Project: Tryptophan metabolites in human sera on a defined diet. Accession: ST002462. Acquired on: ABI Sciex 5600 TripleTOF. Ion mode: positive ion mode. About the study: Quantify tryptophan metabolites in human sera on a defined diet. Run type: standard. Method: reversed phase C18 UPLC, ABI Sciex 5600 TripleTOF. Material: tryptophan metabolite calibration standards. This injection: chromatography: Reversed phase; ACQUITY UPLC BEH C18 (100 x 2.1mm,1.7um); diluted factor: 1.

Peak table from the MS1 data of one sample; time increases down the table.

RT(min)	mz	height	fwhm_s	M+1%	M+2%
0.16	133.042	1.1e2	28	-	-
0.19	206.110	7.4e1	25	-	-
0.31	148.091	2.4e2	11	-	-
0.31	107.094	1.9e2	12	-	-
0.31	158.019	1.8e2	12	-	-
0.31	223.194	1.4e2	14	-	-
0.31	170.136	1.2e2	60	-	-
0.31	101.069	1.2e2	14	-	-
0.31	84.952	9.9e1	53	-	-
0.31	105.964	9.8e1	18	-	-
0.31	122.092	7.6e1	18	-	-
0.31	199.192	7.1e1	41	-	-
0.31	77.044	6.4e1	25	-	-
0.39	102.962	1.6e2	11	-	-
0.39	90.514	1.6e2	11	-	-
0.39	197.112	1.2e2	9	-	-
0.39	143.951	1.1e2	14	-	-
0.39	172.152	1.1e2	23	-	-
0.39	209.117	1.0e2	18	-	-
0.39	257.278	9.0e1	41	-	-
0.39	139.090	8.7e1	23	-	-
0.39	183.124	8.6e1	25	-	-
0.39	91.512	6.8e1	18	-	-
0.42	160.979	1.3e2	37	-	-
0.42	239.120	1.0e2	11	-	-
0.42	81.040	5.2e1	32	-	-
0.46	187.979	8.8e1	37	-	-
0.50	166.104	6.9e1	34	-	-
0.54	369.360	2.4e2	11	-	-
0.54	114.067	2.4e2	14	-	-
0.54	185.114	2.3e2	14	-	-
0.54	466.510	2.1e2	28	-	-
0.54	225.937	1.8e2	28	-	-
0.54	371.362	1.8e2	18	-	-
0.54	221.141	1.7e2	25	-	-
0.54	297.118	1.7e2	23	-	-
0.54	189.981	1.7e2	18	-	-
0.54	181.952	1.6e2	37	-	-
0.54	186.133	1.5e2	39	-	-
0.54	165.079	1.4e2	7	-	-
0.54	268.139	1.4e2	21	-	-
0.54	104.963	1.3e2	41	-	-
0.54	171.125	1.2e2	16	-	-
0.54	164.092	1.2e2	23	-	-
0.54	327.119	1.1e2	32	-	-
0.54	181.115	8.3e1	28	-	-
0.54	97.036	7.3e1	14	-	-
0.58	253.937	6.0e1	32	-	-
0.65	162.990	2.1e2	14	-	-
0.65	201.909	2.1e2	23	-	-
0.65	163.957	1.9e2	16	-	-
0.65	210.961	1.2e2	21	-	-
0.65	131.129	1.2e2	30	-	-
0.65	82.020	1.2e2	48	-	-
0.65	174.097	8.7e1	30	-	-
0.65	130.020	8.4e1	51	-	-
0.65	176.111	7.7e1	14	-	-
0.65	244.990	6.4e1	18	-	-
0.65	146.971	5.6e1	32	-	-
0.69	214.922	2.2e2	21	-	-
0.69	245.922	2.2e2	14	-	-
0.69	144.999	2.1e2	23	-	-
0.69	259.919	2.0e2	11	-	-
0.69	234.890	2.0e2	11	-	-
0.69	197.982	2.0e2	21	-	-
0.69	160.079	2.0e2	11	-	-
0.69	115.096	2.0e2	28	-	-
0.69	207.199	2.0e2	14	-	-
0.69	165.082	2.0e2	11	-	-
0.69	367.345	1.9e2	46	-	-
0.69	170.102	1.9e2	25	-	-
0.69	169.213	1.9e2	14	-	-
0.69	196.910	1.8e2	11	-	-
0.69	200.094	1.7e2	55	-	-
0.69	143.048	1.7e2	16	-	-
0.69	113.142	1.7e2	9	-	-
0.69	297.291	1.6e2	21	-	-
0.69	189.886	1.6e2	18	-	-
0.69	141.997	1.5e2	34	-	-
0.69	239.116	1.5e2	11	-	-
0.69	132.114	1.5e2	7	-	-
0.69	381.327	1.3e2	18	-	-
0.69	141.112	1.3e2	21	-	-
0.69	242.280	1.3e2	16	-	-
0.69	281.084	1.2e2	9	-	-
0.69	95.057	1.2e2	32	-	-
0.69	135.093	1.2e2	18	-	-
0.69	87.932	1.2e2	28	-	-
0.69	133.942	1.2e2	53	-	-
0.69	184.117	1.1e2	18	-	-
0.69	255.263	1.0e2	37	-	-
0.69	142.100	1.0e2	37	-	-
0.69	177.073	9.8e1	37	-	-
0.69	148.090	9.6e1	18	-	-
0.69	98.068	9.4e1	37	-	-
0.69	207.159	8.4e1	11	-	-
0.69	68.998	8.3e1	57	-	-
0.69	339.312	7.8e1	11	-	-
0.69	135.130	7.4e1	30	-	-
0.69	105.079	6.5e1	28	-	-
0.69	97.074	6.3e1	28	-	-
0.73	104.080	1.1e2	30	-	-
0.73	273.924	9.4e1	21	-	-
0.77	260.913	1.6e2	16	-	-
0.77	218.128	1.4e2	11	-	-
0.77	201.031	1.0e2	39	-	-
0.77	123.129	9.0e1	18	-	-
0.81	113.045	1.4e2	21	-	-
0.81	130.098	1.0e2	18	-	-
0.81	144.080	1.0e2	44	-	-
0.81	183.129	8.5e1	32	-	-
0.81	108.054	7.1e1	51	-	-
0.81	99.088	5.5e1	28	-	-
0.81	53.942	5.2e1	21	-	-
0.85	158.171	2.3e2	11	-	-
0.85	117.970	2.2e2	11	-	-
0.85	99.052	2.1e2	11	-	-
0.85	245.887	1.6e2	18	-	-
0.85	225.987	1.5e2	21	-	-
0.85	143.006	1.3e2	18	-	-
0.85	138.001	1.1e2	18	-	-
0.85	160.116	1.1e2	11	-	-
0.85	127.986	1.1e2	34	-	-
0.85	221.177	1.0e2	39	-	-
0.85	270.312	1.0e2	25	-	-
0.85	143.095	9.5e1	9	-	-
0.85	161.113	9.5e1	12	-	-
0.85	211.166	8.2e1	30	-	-
0.85	191.125	7.8e1	18	-	-
0.88	116.985	1.2e2	62	-	-
0.88	105.944	6.7e1	39	-	-
0.88	190.127	6.2e1	21	-	-
0.88	145.049	5.8e1	18	-	-
0.88	131.943	5.0e1	25	-	-
0.88	99.957	3.9e1	21	-	-
0.92	196.934	2.2e2	23	-	-
0.92	149.076	1.7e2	18	-	-
0.92	132.981	1.4e2	21	-	-
0.92	148.054	1.2e2	18	-	-
0.92	169.924	7.5e1	21	-	-
0.92	256.923	7.4e1	23	-	-
0.96	70.997	5.5e1	16	-	-
1.00	101.069	1.4e2	16	-	-
1.00	103.968	1.3e2	25	-	-
1.00	178.142	1.2e2	18	-	-
1.00	181.004	9.6e1	23	-	-
1.00	105.964	6.5e1	21	-	-
1.00	137.145	6.3e1	16	-	-
1.04	152.085	1.1e2	57	-	-
1.04	210.961	9.1e1	16	-	-
1.08	134.073	8.1e1	14	-	-
1.15	131.964	2.2e2	14	-	-
1.19	132.974	1.2e2	14	-	-
1.23	58.991	1.9e2	12	-	-
1.23	229.241	1.7e2	28	-	-
1.34	215.996	9.3e1	14	-	-
1.34	87.931	6.4e1	32	-	-
1.38	146.072	5.1e1	9	-	-
1.38	358.248	4.5e1	11	-	-
1.50	275.924	2.2e2	9	-	-
1.50	355.115	1.6e2	21	-	-
1.50	221.177	7.6e1	34	-	-
1.54	146.947	1.1e2	23	-	-
1.54	217.028	9.5e1	23	-	-
1.54	116.081	8.9e1	55	-	-
1.54	209.969	8.2e1	32	-	-
1.54	104.018	7.0e1	41	-	-
1.54	157.114	6.4e1	18	-	-
1.54	235.971	6.2e1	21	-	-
1.54	155.123	6.1e1	23	-	-
1.54	170.135	5.3e1	32	-	-
1.54	199.190	4.6e1	14	-	-
1.54	115.061	4.5e1	28	-	-
1.57	234.010	2.2e2	37	-	-
1.57	167.935	2.1e2	39	-	-
1.57	213.947	1.7e2	21	-	-
1.57	185.004	1.7e2	32	-	-
1.57	153.143	1.7e2	21	-	-
1.57	140.085	1.6e2	16	-	-
1.57	171.099	1.6e2	16	-	-
1.57	141.178	1.6e2	41	-	-
1.57	130.098	1.6e2	34	-	-
1.57	253.209	1.5e2	14	-	-
1.57	130.021	1.5e2	14	-	-
1.57	110.018	1.4e2	53	-	-
1.57	179.127	1.4e2	46	-	-
1.57	141.997	1.3e2	64	-	-
1.57	141.083	1.3e2	25	-	-
1.57	211.170	1.3e2	28	-	-
1.57	90.514	1.3e2	28	-	-
1.57	111.054	1.3e2	39	-	-
1.57	85.035	1.2e2	30	-	-
1.57	132.016	1.2e2	11	-	-
1.57	179.004	1.2e2	67	-	-
1.57	180.087	1.2e2	16	-	-
1.57	278.944	1.2e2	23	-	-
1.57	98.069	1.1e2	53	-	-
1.57	139.977	1.1e2	55	-	-
1.57	369.360	1.0e2	37	-	-
1.57	108.971	1.0e2	11	-	-
1.57	135.093	9.8e1	18	-	-
1.57	148.991	9.7e1	9	-	-
1.57	113.070	9.5e1	39	-	-
1.57	137.977	9.3e1	18	-	-
1.57	135.129	9.2e1	30	-	-
1.57	100.120	8.4e1	11	-	-
1.57	144.973	8.3e1	14	-	-
1.57	143.096	8.3e1	46	-	-
1.57	185.946	8.1e1	32	-	-
1.57	139.090	7.0e1	25	-	-
1.57	131.942	6.8e1	18	-	-
1.61	235.196	1.7e2	18	-	-
1.61	153.106	1.7e2	11	-	-
1.61	151.938	1.5e2	32	-	-
1.61	245.883	1.3e2	23	-	-
1.61	169.115	1.3e2	23	-	-
1.61	113.143	1.1e2	21	-	-
1.61	84.004	1.1e2	62	-	-
1.61	207.972	1.0e2	28	-	-
1.61	253.985	9.8e1	30	-	-
1.61	152.085	8.8e1	44	-	-
1.61	181.952	8.7e1	41	-	-
1.61	93.077	8.3e1	37	-	-
1.61	68.998	8.1e1	30	-	-
1.61	163.129	7.7e1	16	-	-
1.61	95.980	7.1e1	108	-	-
1.61	125.108	6.9e1	23	-	-
1.61	131.131	6.5e1	23	-	-
1.61	180.126	6.4e1	16	-	-
1.61	184.982	6.0e1	18	-	-
1.61	109.074	5.8e1	28	-	-
1.61	99.089	5.3e1	25	-	-
1.61	69.038	5.2e1	28	-	-
1.61	123.091	4.3e1	18	-	-
1.65	206.047	2.4e2	18	-	-
1.65	220.206	2.3e2	37	-	-
1.65	142.980	2.3e2	25	-	-
1.65	313.182	2.3e2	18	-	-
1.65	243.913	2.2e2	30	-	-
1.65	172.996	2.2e2	23	-	-
1.65	138.069	2.1e2	14	-	-
1.65	193.939	2.0e2	16	-	-
1.65	187.979	1.9e2	9	-	-
1.65	197.983	1.9e2	23	-	-
1.65	135.008	1.9e2	21	-	-
1.65	219.924	1.9e2	9	-	-
1.65	115.951	1.9e2	21	-	-
1.65	145.064	1.8e2	28	-	-
1.65	218.890	1.8e2	25	-	-
1.65	245.885	1.8e2	23	-	-
1.65	184.116	1.7e2	14	-	-
1.65	99.053	1.7e2	25	-	-
1.65	124.052	1.7e2	16	-	-
1.65	200.096	1.7e2	23	-	-
1.65	367.344	1.7e2	9	-	-
1.65	351.348	1.7e2	37	-	-
1.65	155.195	1.6e2	9	-	-
1.65	185.114	1.6e2	18	-	-
1.65	151.126	1.6e2	14	-	-
1.65	224.094	1.6e2	14	-	-
1.65	191.127	1.5e2	9	-	-
1.65	257.278	1.5e2	16	-	-
1.65	163.092	1.5e2	23	-	-
1.65	162.071	1.5e2	9	-	-
1.65	172.011	1.5e2	30	-	-
1.65	169.213	1.5e2	14	-	-
1.65	102.962	1.5e2	23	-	-
1.65	125.979	1.5e2	53	-	-
1.65	234.117	1.5e2	14	-	-
1.65	196.909	1.5e2	21	-	-
1.65	158.019	1.5e2	16	-	-
1.65	246.891	1.4e2	14	-	-
1.65	165.108	1.4e2	16	-	-
1.65	140.975	1.4e2	21	-	-
1.65	239.118	1.4e2	25	-	-
1.65	211.131	1.4e2	7	-	-
1.65	270.312	1.4e2	46	-	-
1.65	144.081	1.3e2	25	-	-
1.65	381.328	1.3e2	9	-	-
1.65	181.001	1.3e2	55	-	-
1.65	279.192	1.3e2	23	-	-
1.65	154.141	1.2e2	21	-	-
1.65	214.920	1.2e2	14	-	-
1.65	177.183	1.2e2	34	-	-
1.65	253.937	1.2e2	18	-	-
1.65	102.021	1.2e2	21	-	-
1.65	260.968	1.2e2	32	-	-
1.65	201.031	1.1e2	11	-	-
1.65	167.090	1.0e2	11	-	-
1.65	177.000	1.0e2	21	-	-
1.65	143.948	9.6e1	16	-	-
1.65	86.103	8.9e1	85	-	-
1.65	99.125	8.8e1	57	-	-
1.65	186.005	8.8e1	23	-	-
1.65	125.998	8.5e1	23	-	-
1.65	174.001	8.5e1	14	-	-
1.65	105.944	8.2e1	25	-	-
1.65	105.079	8.2e1	18	-	-
1.65	141.106	8.1e1	18	-	-
1.65	138.001	8.0e1	18	-	-
1.65	104.079	7.3e1	108	-	-
1.65	145.049	7.1e1	14	-	-
1.65	174.132	6.4e1	25	-	-
1.65	181.142	5.9e1	32	-	-
1.69	215.997	1.1e2	37	-	-
1.69	116.937	8.8e1	60	-	-
1.69	143.004	7.1e1	37	-	-
1.69	72.086	6.0e1	48	-	-
1.69	121.076	5.8e1	25	-	-
1.69	53.942	5.3e1	18	-	-
1.69	168.086	5.2e1	21	-	-
1.69	155.019	5.2e1	21	-	-
1.69	137.004	4.9e1	25	-	-
1.73	195.142	2.3e2	32	-	-
1.73	172.115	1.9e2	28	-	-
1.73	239.264	1.8e2	21	-	-
1.73	177.004	1.6e2	34	-	-
1.73	95.093	1.6e2	21	-	-
1.73	70.997	7.7e1	30	-	-
1.73	85.001	6.0e1	37	-	-
1.73	122.072	4.3e1	37	-	-
1.77	87.051	7.6e1	34	-	-
1.77	70.070	7.0e1	53	-	-
1.77	227.228	5.1e1	16	-	-
1.84	116.983	9.8e1	32	-	-
1.84	235.234	5.7e1	18	-	-
1.84	71.054	4.7e1	32	-	-
1.88	115.950	1.9e2	9	-	-
1.88	163.127	1.7e2	7	-	-
1.88	194.140	1.7e2	64	-	-
1.88	247.924	1.7e2	28	-	-
1.88	156.118	1.4e2	37	-	-
1.88	144.116	1.4e2	34	-	-
1.88	193.143	1.3e2	30	-	-
1.88	154.101	1.2e2	37	-	-
1.88	239.114	1.2e2	16	-	-
1.88	135.939	1.2e2	16	-	-
1.88	173.981	1.1e2	28	-	-
1.88	269.210	1.1e2	25	-	-
1.88	53.847	1.1e2	28	-	-
1.88	281.086	9.7e1	28	-	-
1.88	158.097	9.7e1	12	-	-
1.88	148.109	9.3e1	16	-	-
1.88	114.066	7.2e1	44	-	-
1.88	195.198	6.0e1	14	-	-
1.88	137.146	4.5e1	37	-	-
1.88	60.084	4.5e1	14	-	-
1.92	133.943	2.0e2	14	-	-
1.96	140.978	1.1e2	21	-	-
1.96	99.957	5.5e1	14	-	-
2.00	466.512	8.6e1	14	-	-
2.00	236.200	8.0e1	14	-	-
2.00	95.057	6.5e1	55	-	-
2.00	205.183	4.6e1	14	-	-
2.00	123.128	4.6e1	25	-	-
2.03	239.267	2.4e2	11	-	-
2.03	384.351	1.8e2	55	-	-
2.03	275.922	1.8e2	14	-	-
2.03	355.117	1.7e2	39	-	-
2.03	77.045	1.7e2	16	-	-
2.03	373.151	1.6e2	30	-	-
2.03	197.929	1.6e2	32	-	-
2.03	230.919	1.6e2	16	-	-
2.03	153.072	1.5e2	16	-	-
2.03	132.058	1.4e2	9	-	-
2.03	176.949	1.4e2	9	-	-
2.03	99.015	1.2e2	7	-	-
2.03	181.115	1.2e2	18	-	-
2.03	188.114	1.2e2	16	-	-
2.03	130.085	1.2e2	16	-	-
2.03	85.107	1.0e2	9	-	-
2.03	385.358	9.3e1	14	-	-
2.03	185.114	8.8e1	23	-	-
2.03	111.091	7.3e1	32	-	-
2.03	255.262	6.9e1	18	-	-
2.03	115.052	6.5e1	16	-	-
2.03	83.066	6.3e1	28	-	-
2.03	97.110	5.9e1	14	-	-
2.03	148.991	5.3e1	16	-	-
2.03	122.092	4.8e1	16	-	-
2.07	381.329	9.2e1	21	-	-
2.07	197.934	8.6e1	44	-	-
2.07	131.131	7.1e1	30	-	-
2.07	207.197	6.8e1	23	-	-
2.07	73.070	6.2e1	30	-	-
2.11	167.126	7.1e1	18	-	-
2.15	107.058	6.9e1	21	-	-
2.15	339.311	4.8e1	23	-	-
2.15	100.121	4.6e1	32	-	-
2.15	103.048	3.4e1	18	-	-
2.19	170.099	1.3e2	14	-	-
2.19	371.361	9.3e1	28	-	-
2.19	181.951	7.6e1	9	-	-
2.19	104.018	6.0e1	21	-	-
2.19	55.058	6.0e1	32	-	-
2.19	109.076	4.3e1	16	-	-
2.23	56.945	7.9e1	67	-	-
2.23	138.992	7.0e1	18	-	-
2.23	133.113	6.8e1	18	-	-
2.26	358.247	1.1e2	41	-	-
